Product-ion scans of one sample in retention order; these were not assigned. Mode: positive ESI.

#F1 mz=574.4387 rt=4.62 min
strong (>30%): 574.439 102.128
medium (5-30%): 473.319 361.193 417.256
weak (<5%): 279.162 101.107 305.132

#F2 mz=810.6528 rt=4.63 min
strong (>30%): 473.319 810.656
medium (5-30%): 417.256 361.193 338.378

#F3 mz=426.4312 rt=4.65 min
strong (>30%): 426.425 296.329 409.405
medium (5-30%): 409.379 408.415 282.319 88.115 288.931
weak (<5%): 366.368 298.319

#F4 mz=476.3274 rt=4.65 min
strong (>30%): 476.326 420.262
medium (5-30%): 363.199 364.198 308.135 307.136 419.250 362.194 441.329
weak (<5%): 251.072

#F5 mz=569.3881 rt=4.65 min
strong (>30%): 569.382 97.076
weak (<5%): 284.341

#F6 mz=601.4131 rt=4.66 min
strong (>30%): 601.411 129.102
medium (5-30%): 87.055 415.266 495.301
weak (<5%): 177.078 129.137

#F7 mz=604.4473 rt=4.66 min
strong (>30%): 604.455 132.138
medium (5-30%): 326.335 326.375 326.286 279.163
weak (<5%): 602.540 132.113 587.321

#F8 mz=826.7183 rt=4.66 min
strong (>30%): 354.408 826.720
medium (5-30%): 354.369

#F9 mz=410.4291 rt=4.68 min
strong (>30%): 322.310 393.386
medium (5-30%): 336.323 339.337 393.284
weak (<5%): 392.418 72.084 149.021 150.027

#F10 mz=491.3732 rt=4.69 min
strong (>30%): 474.323 362.197 418.259
medium (5-30%): 361.193 306.133 417.257
weak (<5%): 305.131

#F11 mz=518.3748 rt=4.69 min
strong (>30%): 518.375 473.320 361.193 417.256
medium (5-30%): 305.132 381.298
weak (<5%): 360.326 249.073 159.067 441.319

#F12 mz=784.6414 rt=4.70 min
strong (>30%): 473.319 784.637
medium (5-30%): 417.256 361.191

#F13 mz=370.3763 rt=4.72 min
strong (>30%): 370.378 59.063
medium (5-30%): 312.325 282.317 352.395 353.197 353.344
weak (<5%): 310.306 352.364 325.348

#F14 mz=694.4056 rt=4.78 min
strong (>30%): 694.403 579.532
medium (5-30%): 74.097
weak (<5%): 407.249

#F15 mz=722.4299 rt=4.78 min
strong (>30%): 722.432
medium (5-30%): 102.127 621.333
weak (<5%): 621.299 397.282 705.473 606.566 705.507 296.325 101.111

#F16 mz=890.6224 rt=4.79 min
strong (>30%): 890.622 270.315

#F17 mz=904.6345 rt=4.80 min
strong (>30%): 904.632 284.332
medium (5-30%): 621.318
weak (<5%): 719.495 579.359 207.995 514.428 844.420 719.531 301.141

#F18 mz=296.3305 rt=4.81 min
strong (>30%): 149.023
medium (5-30%): 296.331 279.158 205.086
weak (<5%): 121.030

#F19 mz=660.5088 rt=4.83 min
strong (>30%): 270.316 184.073 660.509

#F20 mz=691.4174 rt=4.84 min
strong (>30%): 413.267 691.420 184.073
medium (5-30%): 301.141

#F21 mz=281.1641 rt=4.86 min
strong (>30%): 151.028 150.026 149.023
medium (5-30%): 281.164 207.091 206.090 205.085
weak (<5%): 122.032 123.032

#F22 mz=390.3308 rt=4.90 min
strong (>30%): 390.335
medium (5-30%): 355.292 320.299 149.023 372.251 320.284 354.263 373.322 279.163 373.253

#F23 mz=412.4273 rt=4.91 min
strong (>30%): 412.429
medium (5-30%): 395.390 354.367 324.318 59.063 284.293 338.380 394.389
weak (<5%): 394.450 395.415

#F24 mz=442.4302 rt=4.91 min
strong (>30%): 442.429
medium (5-30%): 424.413 355.376 407.378 425.385 315.164 354.364
weak (<5%): 88.112 59.062 282.316

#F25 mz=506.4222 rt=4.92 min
strong (>30%): 489.338 506.426 88.111
medium (5-30%): 433.272 377.211 321.142 488.360 265.076 489.291 376.206

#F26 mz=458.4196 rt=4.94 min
strong (>30%): 441.401 325.307 423.375 441.318 423.394 88.113 400.357 267.269
medium (5-30%): 315.206 247.200

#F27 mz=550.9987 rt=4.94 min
strong (>30%): 551.003
medium (5-30%): 494.948 140.142 459.349 510.324
weak (<5%): 509.314 58.067 509.330 57.072

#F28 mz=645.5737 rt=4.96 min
strong (>30%): 645.565
medium (5-30%): 585.306 628.421 628.470 88.113
weak (<5%): 628.445 366.415 367.379 296.330 366.391

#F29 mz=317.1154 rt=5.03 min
strong (>30%): 317.116
medium (5-30%): 256.960 163.106
weak (<5%): 128.948 135.076 256.996 197.097 256.976 197.082 163.117

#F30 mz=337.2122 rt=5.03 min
strong (>30%): 59.062 337.213
medium (5-30%): 319.342 267.267
weak (<5%): 95.085 249.254 123.116 71.085 279.093 81.070

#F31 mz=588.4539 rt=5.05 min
strong (>30%): 588.454
medium (5-30%): 102.127 310.339 310.313 310.359 545.344 515.246 185.163
weak (<5%): 198.114 425.337

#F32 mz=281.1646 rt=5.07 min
strong (>30%): 151.028 150.025 149.023
medium (5-30%): 281.165 207.091 206.089 121.028

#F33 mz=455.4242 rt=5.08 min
strong (>30%): 414.273
medium (5-30%): 368.386 455.422 413.268 340.239 437.347
weak (<5%): 438.440 88.114 438.384 301.139

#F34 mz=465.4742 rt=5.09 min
strong (>30%): 465.476
medium (5-30%): 301.146 463.965 74.097 378.365 352.357 407.392
weak (<5%): 58.067 448.147 352.380

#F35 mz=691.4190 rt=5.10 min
strong (>30%): 413.265 691.411 301.141

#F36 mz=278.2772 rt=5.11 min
strong (>30%): 149.021
medium (5-30%): 158.010 205.084 98.975 121.027 243.119

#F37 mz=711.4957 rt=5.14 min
strong (>30%): 711.496
weak (<5%): 59.062 321.331 570.446 609.477 321.322 433.358 357.386 630.435 608.479

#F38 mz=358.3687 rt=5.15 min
strong (>30%): 340.385
medium (5-30%): 341.093 256.299 272.297 341.359 254.283
weak (<5%): 338.380 256.969

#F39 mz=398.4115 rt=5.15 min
strong (>30%): 380.424 59.062 381.391 380.389
medium (5-30%): 381.363 353.364 340.360 310.307 381.339 338.334

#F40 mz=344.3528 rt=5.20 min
strong (>30%): 327.079 344.355
medium (5-30%): 282.314 327.007 303.148 215.026 98.982 327.202
weak (<5%): 153.071 174.993

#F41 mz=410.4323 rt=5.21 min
strong (>30%): 322.309 393.384 392.424
medium (5-30%): 339.335 72.081 149.025 336.326
weak (<5%): 150.028 59.062 132.136

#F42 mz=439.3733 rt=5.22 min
strong (>30%): 439.376 379.287
medium (5-30%): 421.378 88.112 381.391 380.390 300.327 156.134 284.333
weak (<5%): 369.381

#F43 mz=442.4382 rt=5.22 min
strong (>30%): 369.398 384.389 341.329 384.371
medium (5-30%): 425.402 59.062 88.116 425.379 425.214 296.291

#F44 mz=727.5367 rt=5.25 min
strong (>30%): 727.529
medium (5-30%): 668.465 544.473
weak (<5%): 709.587 312.376 547.551 529.515

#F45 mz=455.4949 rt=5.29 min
strong (>30%): 414.270 368.390 455.490
medium (5-30%): 88.112 413.269 438.431 284.302
weak (<5%): 312.362 301.150 438.382

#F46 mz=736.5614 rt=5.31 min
strong (>30%): 678.506 736.555
medium (5-30%): 184.073 312.369 425.381 551.498 719.525 397.381 282.289
weak (<5%): 719.570

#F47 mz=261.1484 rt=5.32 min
strong (>30%): 98.976 160.006 226.188 99.982
medium (5-30%): 160.029 159.004

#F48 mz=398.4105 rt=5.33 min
strong (>30%): 380.423 340.360 59.062
medium (5-30%): 338.378 381.374 380.384 324.365 310.303 381.355
weak (<5%): 340.390

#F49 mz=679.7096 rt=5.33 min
strong (>30%): 340.357
medium (5-30%): 679.708 184.073

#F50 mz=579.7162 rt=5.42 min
strong (>30%): 301.142
medium (5-30%): 521.424

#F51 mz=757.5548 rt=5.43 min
strong (>30%): 757.551
medium (5-30%): 367.363 185.068
weak (<5%): 184.068 312.372 313.364 312.351 59.063 314.281

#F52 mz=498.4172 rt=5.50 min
strong (>30%): 463.377 165.089 498.415
medium (5-30%): 211.095 193.085 372.973
weak (<5%): 481.386 137.095 440.435

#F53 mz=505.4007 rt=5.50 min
strong (>30%): 505.401
medium (5-30%): 59.062
weak (<5%): 446.406 447.403

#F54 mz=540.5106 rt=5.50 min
strong (>30%): 540.511
medium (5-30%): 59.064 264.269
weak (<5%): 523.326 523.412 523.432 523.475 312.367 523.367 523.464

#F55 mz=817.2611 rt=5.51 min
strong (>30%): 817.262 730.548 626.526
medium (5-30%): 674.519 369.371 368.349 757.479 743.594 741.573 628.553

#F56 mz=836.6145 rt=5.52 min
strong (>30%): 651.533
medium (5-30%): 469.328
weak (<5%): 390.330 649.528

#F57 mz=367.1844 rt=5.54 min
strong (>30%): 88.112 89.116
medium (5-30%): 322.314 282.320 326.339 223.113

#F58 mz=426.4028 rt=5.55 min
strong (>30%): 426.404
medium (5-30%): 368.348 59.064 282.315 408.430 409.411 409.394
weak (<5%): 326.344 373.381 367.359

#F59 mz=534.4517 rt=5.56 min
strong (>30%): 534.454 88.114
medium (5-30%): 478.383 476.452 363.168 256.304 439.123 457.295
weak (<5%): 326.378

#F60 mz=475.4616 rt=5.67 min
strong (>30%): 363.172 419.235 307.110 251.047

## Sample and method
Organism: Mus musculus
Time: 24 weeks of age
Treatment: high-fat diet, diet reversed to control
Strain: C57BL/6
Material: sciatic nerve
Dataset: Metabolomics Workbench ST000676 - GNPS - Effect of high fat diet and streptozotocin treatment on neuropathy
